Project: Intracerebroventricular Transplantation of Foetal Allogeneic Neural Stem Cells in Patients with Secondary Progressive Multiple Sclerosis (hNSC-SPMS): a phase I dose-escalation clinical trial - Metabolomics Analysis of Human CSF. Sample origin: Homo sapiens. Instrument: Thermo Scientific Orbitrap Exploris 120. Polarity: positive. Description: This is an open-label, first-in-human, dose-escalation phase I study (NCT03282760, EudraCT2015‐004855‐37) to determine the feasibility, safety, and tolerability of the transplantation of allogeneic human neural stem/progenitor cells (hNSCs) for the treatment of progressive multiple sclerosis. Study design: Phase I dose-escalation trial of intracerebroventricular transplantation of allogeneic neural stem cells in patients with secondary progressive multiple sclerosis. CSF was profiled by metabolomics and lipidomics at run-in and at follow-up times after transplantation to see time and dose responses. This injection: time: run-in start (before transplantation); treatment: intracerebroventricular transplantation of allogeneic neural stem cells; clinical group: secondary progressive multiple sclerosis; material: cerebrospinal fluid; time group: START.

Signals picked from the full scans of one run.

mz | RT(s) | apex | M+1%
732.224 | 226 | 1.3e5 | -
229.141 | 226 | 7.5e4 | -
88.076 | 226 | 6.5e4 | -
571.418 | 226 | 6.3e4 | -
83.060 | 226 | 4.9e5 | -
87.092 | 226 | 4.2e5 | -
69.045 | 226 | 3.9e5 | -
101.071 | 226 | 3.0e5 | -
105.042 | 226 | 1.7e5 | -
745.154 | 226 | 1.2e5 | -
101.108 | 226 | 1.2e5 | -
113.071 | 226 | 4.2e5 | -
217.105 | 226 | 1.5e5 | -
261.131 | 226 | 1.4e5 | -
827.244 | 226 | 1.2e5 | 76
291.193 | 226 | 9.6e4 | -
100.112 | 226 | 9.5e4 | -
321.240 | 226 | 7.3e4 | -
474.940 | 226 | 6.4e4 | -
162.907 | 226 | 5.8e4 | -
676.864 | 227 | 2.8e5 | -
541.121 | 227 | 2.2e5 | -
141.102 | 227 | 1.8e5 | -
891.233 | 227 | 7.2e4 | -
582.208 | 227 | 5.3e4 | -
472.902 | 227 | 7.8e5 | -
216.923 | 227 | 7.5e5 | -
707.170 | 227 | 6.6e5 | 54
420.885 | 227 | 5.2e5 | -
488.873 | 227 | 4.3e5 | -
744.852 | 227 | 4.1e5 | -
352.898 | 227 | 3.7e5 | -
556.860 | 227 | 3.4e5 | -
624.848 | 227 | 3.2e5 | -
218.920 | 227 | 2.7e5 | -
610.185 | 227 | 2.3e5 | 39
135.003 | 227 | 2.1e5 | -
760.824 | 227 | 2.0e5 | -
270.978 | 227 | 1.4e5 | -
367.246 | 227 | 1.4e5 | -
293.209 | 227 | 1.3e5 | -
558.857 | 227 | 1.2e5 | -
284.910 | 227 | 1.2e5 | -
354.895 | 227 | 1.1e5 | -
80.948 | 227 | 1.0e5 | -
383.204 | 227 | 9.7e4 | -
694.831 | 227 | 8.6e4 | -
185.115 | 227 | 8.0e4 | -
527.392 | 227 | 6.5e4 | -
132.003 | 227 | 5.3e4 | -
872.832 | 227 | 3.2e5 | -
692.835 | 227 | 3.0e5 | -
804.844 | 227 | 2.7e5 | -
880.826 | 227 | 2.3e5 | -
940.821 | 227 | 2.3e5 | -
974.814 | 227 | 2.2e5 | -
828.811 | 227 | 1.9e5 | -
411.094 | 227 | 1.7e5 | -
948.814 | 227 | 1.7e5 | -
422.882 | 227 | 1.3e5 | -
490.870 | 227 | 1.2e5 | -
927.820 | 227 | 1.2e5 | -
818.256 | 227 | 1.2e5 | 60
855.208 | 227 | 1.2e5 | -
668.870 | 227 | 1.0e5 | -
626.844 | 227 | 7.2e4 | -
854.826 | 227 | 7.2e4 | -
116.082 | 227 | 5.7e4 | -
630.192 | 227 | 3.3e5 | 30
336.326 | 227 | 2.3e5 | 33
536.165 | 227 | 2.2e5 | -
810.600 | 227 | 1.5e5 | -
961.814 | 227 | 1.3e5 | -
590.268 | 227 | 1.2e5 | -
812.839 | 227 | 1.2e5 | -
808.584 | 227 | 1.2e5 | -
537.150 | 227 | 1.1e5 | -
839.340 | 227 | 1.0e5 | -
668.178 | 227 | 9.9e4 | -
542.122 | 227 | 9.5e4 | -
522.118 | 227 | 9.1e4 | -
833.650 | 227 | 9.0e4 | -
785.652 | 227 | 5.8e4 | -
105.954 | 228 | 7.0e5 | -
538.145 | 228 | 6.4e5 | -
230.140 | 228 | 5.6e5 | -
649.125 | 228 | 4.9e5 | 36
629.195 | 228 | 4.7e5 | -
88.112 | 228 | 4.5e5 | -
130.159 | 228 | 4.3e5 | -
124.087 | 228 | 4.2e5 | -
213.142 | 228 | 4.2e5 | -
145.979 | 228 | 3.8e5 | -
945.200 | 228 | 3.7e5 | 90
116.144 | 228 | 3.1e5 | -
242.925 | 228 | 2.0e5 | -
540.142 | 228 | 1.8e5 | -
147.977 | 228 | 1.7e5 | -
481.873 | 228 | 1.6e5 | -
537.166 | 228 | 1.6e5 | 42
